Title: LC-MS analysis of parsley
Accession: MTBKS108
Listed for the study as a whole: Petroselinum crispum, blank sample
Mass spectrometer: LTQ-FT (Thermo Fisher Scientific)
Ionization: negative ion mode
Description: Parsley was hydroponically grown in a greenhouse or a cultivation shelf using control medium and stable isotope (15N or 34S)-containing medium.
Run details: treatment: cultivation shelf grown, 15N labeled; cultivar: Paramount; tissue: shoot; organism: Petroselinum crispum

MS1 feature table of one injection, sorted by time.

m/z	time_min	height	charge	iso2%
539.2348	37.41	2.2e4	-	-
855.3875	37.41	2.1e4	-	-
787.3032	37.44	5.7e4	1	-
613.2350	37.44	3.8e4	1	-
661.2349	37.48	4.3e4	-	-
509.1514	37.48	4.2e4	1	27
801.2459	37.48	2.6e4	1	-
475.1458	37.51	1.1e5	1	-
335.1347	37.51	6.8e4	1	-
681.1987	37.51	4.9e4	1	-
423.1592	37.51	3.3e4	-	-
253.0929	37.51	2.1e4	-	-
785.2511	37.51	2.0e4	-	-
355.0987	37.54	1.1e5	1	-
1097.3011	37.54	6.1e4	1	23
799.2096	37.54	5.7e4	1	-
579.2660	37.54	4.1e4	1	-
819.3250	37.57	3.0e4	1	-
799.3613	37.57	2.7e4	1	-
1051.2553	37.60	9.4e4	1	12
463.2186	37.60	6.0e4	-	-
873.3357	37.60	4.6e4	1	-
1031.2901	37.60	3.8e4	1	-
1157.3589	37.60	2.1e4	1	-
1159.3748	37.63	8.3e4	1	23
361.0962	37.63	7.5e4	-	-
879.3327	37.63	6.8e4	1	-
1391.3045	37.63	3.8e4	-	-
795.3250	37.63	3.6e4	-	-
853.3718	37.63	3.0e4	1	-
829.1683	37.63	2.9e4	1	-
695.1259	37.63	2.7e4	1	-
559.1670	37.63	2.5e4	-	-
1057.2524	37.63	2.3e4	1	-
825.3231	37.63	2.3e4	-	-
899.4140	37.63	2.0e4	1	-
1213.3847	37.66	1.1e5	1	24
459.1508	37.66	1.1e5	1	-
953.4240	37.66	3.2e4	1	-
651.2506	37.66	2.8e4	1	-
614.1924	37.66	2.6e4	-	-
977.3891	37.66	2.4e4	1	-
899.3782	37.70	5.2e4	1	-
801.3223	37.70	4.1e4	1	-
1155.3058	37.70	3.6e4	1	-
775.3600	37.70	3.6e4	-	-
955.4036	37.70	3.3e4	1	-
437.2028	37.70	3.1e4	-	-
489.1039	37.70	3.0e4	1	-
915.2599	37.70	2.6e4	2	-
573.2405	37.70	2.6e4	1	-
877.3923	37.73	7.5e4	1	-
1043.2256	37.73	6.9e4	2	-
875.4128	37.73	6.3e4	1	-
1131.3442	37.73	4.7e4	1	-
1233.3549	37.73	4.3e4	1	22
1392.3079	37.73	3.3e4	-	-
690.9360	37.73	2.5e4	-	-
614.1667	37.73	2.2e4	-	-
1089.3324	37.76	6.4e4	1	-
1133.3233	37.76	4.5e4	1	-
761.2876	37.76	3.9e4	1	-
719.2764	37.82	1.2e5	1	9
763.2665	37.82	6.7e4	1	-
393.1766	37.82	6.2e4	1	-
625.1777	37.82	2.6e4	1	-
1051.2964	37.82	2.4e4	1	-
1155.3247	37.82	2.4e4	1	-
771.1986	37.85	1.2e5	1	9
713.3023	37.85	3.0e4	1	-
655.2607	37.88	2.4e4	1	-
427.1822	37.88	2.2e4	-	-
523.2036	37.92	3.9e4	1	-
759.2716	37.92	3.5e4	1	-
501.1616	37.92	2.9e4	-	-
375.1660	37.95	1.1e5	1	-
863.2982	37.95	5.3e4	1	-
495.2084	37.95	2.8e4	-	-
531.1718	37.95	2.5e4	-	-
391.1610	37.95	2.3e4	1	-
435.1872	37.98	6.4e4	1	-
385.1141	37.98	2.5e4	-	-
1051.2600	38.01	4.8e4	1	-
433.1716	38.01	3.5e4	1	-
563.1619	38.01	2.3e4	-	-
607.2608	38.04	2.9e4	-	-
971.3781	38.04	2.1e4	-	-
1159.3386	38.07	4.1e4	1	21
859.1785	38.07	2.7e4	1	-
725.6575	38.10	9.7e4	-	-
1088.2408	38.10	9.6e4	2	-
873.3977	38.10	3.2e4	1	-
1223.3909	38.10	2.6e4	-	-
613.2139	38.16	3.4e4	-	-
561.1249	38.16	3.3e4	-	-
725.1804	38.16	3.2e4	-	-
465.2342	38.16	2.4e4	-	-
1263.3665	38.19	7.6e4	1	26
363.1660	38.19	7.2e4	1	-
1089.3325	38.19	4.6e4	1	21
614.1983	38.19	2.8e4	-	-
690.9718	38.19	2.7e4	-	-
1191.4013	38.19	2.6e4	1	-
145.0343	38.19	2.1e4	-	-
573.2404	38.23	3.9e4	1	-
1031.2721	38.23	3.6e4	-	-
221.0479	38.23	3.1e4	-	-
1061.3016	38.23	2.9e4	-	-
699.2507	38.26	5.9e4	1	-
759.2534	38.26	5.4e4	1	-
925.4504	38.26	2.7e4	1	-
947.2136	38.29	9.5e4	1	-
803.3917	38.29	5.5e4	1	-
315.1084	38.29	4.8e4	1	-
825.3398	38.29	3.9e4	1	-
1053.2760	38.29	2.7e4	1	-
775.3601	38.32	6.2e4	1	-
483.2085	38.32	4.5e4	1	26
651.1566	38.32	3.5e4	-	-
991.2559	38.32	3.1e4	1	-
1135.3749	38.32	2.7e4	1	-
585.2221	38.32	2.1e4	-	-
937.4502	38.34	6.8e4	1	15
614.1879	38.34	2.2e4	-	-
685.2743	38.38	6.5e4	1	-
745.3316	38.38	6.3e4	1	-
503.1772	38.38	3.1e4	1	-
527.1628	38.42	5.5e4	1	-
477.1615	38.42	4.4e4	1	-
565.2502	38.42	3.6e4	1	-
443.1051	38.42	2.8e4	1	-
799.2303	38.42	2.3e4	1	-
557.1913	38.42	2.2e4	-	-
745.2595	38.42	2.2e4	-	-
305.1064	38.45	7.8e4	1	-
495.1144	38.45	2.2e4	1	-
449.1090	38.47	2.6e4	-	-
543.1356	38.47	2.5e4	1	-
693.3159	38.47	2.1e4	-	-
719.2798	38.50	5.5e4	1	-
715.3181	38.50	3.1e4	1	-
609.2586	38.50	2.9e4	1	-
489.0152	38.50	2.2e4	-	-
549.1650	38.53	5.6e4	1	-
659.2920	38.53	4.4e4	1	-
493.1563	38.53	3.0e4	1	-
379.1610	38.53	2.6e4	-	-
501.1615	38.53	2.2e4	-	-
487.0182	38.56	2.8e4	-	-
563.2346	38.56	2.2e4	1	-
1127.3267	38.60	3.9e4	1	-
739.3025	38.60	2.2e4	1	-
845.2143	38.63	4.2e4	1	-
817.2189	38.63	3.1e4	1	-
633.2433	38.66	8.1e4	1	-
432.1955	38.66	3.1e4	-	-
683.2587	38.66	2.7e4	1	-
729.2643	38.66	2.4e4	1	-
591.1932	38.66	2.3e4	-	-
563.1617	38.66	2.1e4	1	-
411.1870	38.69	9.4e4	1	-
461.1254	38.69	2.3e4	-	-
499.2032	38.72	8.6e4	1	-
355.1034	38.72	4.5e4	-	-
909.4191	38.72	2.6e4	1	-
937.4498	38.75	2.1e4	1	-
603.2330	38.78	4.1e4	1	-
885.3968	38.78	2.7e4	1	-
893.4027	38.84	6.3e4	1	12
555.2294	38.84	2.5e4	1	-
437.1664	38.84	2.5e4	-	-
823.3604	38.84	2.4e4	1	-
687.2900	38.84	2.3e4	-	-
817.3134	38.84	2.1e4	1	-
879.4076	38.88	1.1e5	1	10
691.3003	38.88	8.9e4	1	-
385.1867	38.88	6.5e4	1	-
487.1457	38.88	4.4e4	1	-
448.1825	38.88	4.2e4	-	-
917.3300	38.88	4.0e4	1	-
889.3929	38.88	3.7e4	1	43
959.4347	38.88	3.4e4	1	-
869.3662	38.88	2.9e4	1	-
421.1635	38.88	2.8e4	-	-
499.1459	38.88	2.5e4	1	-
813.3759	38.88	2.2e4	-	-
519.2086	38.91	5.8e4	1	-
913.3208	38.91	2.7e4	-	-
515.1982	38.91	2.1e4	-	-
707.3131	38.95	9.6e4	1	-
1157.3591	38.95	8.5e4	1	21
461.2029	38.95	5.9e4	1	-
709.1653	38.95	2.9e4	1	-
1193.3799	38.98	4.9e4	1	26
703.3027	38.98	3.8e4	1	-
449.1665	38.98	2.2e4	1	-
447.0934	38.98	2.1e4	-	-
695.6475	39.02	2.7e4	-	-
829.1681	39.02	2.5e4	1	-
1003.3306	39.02	2.2e4	1	-
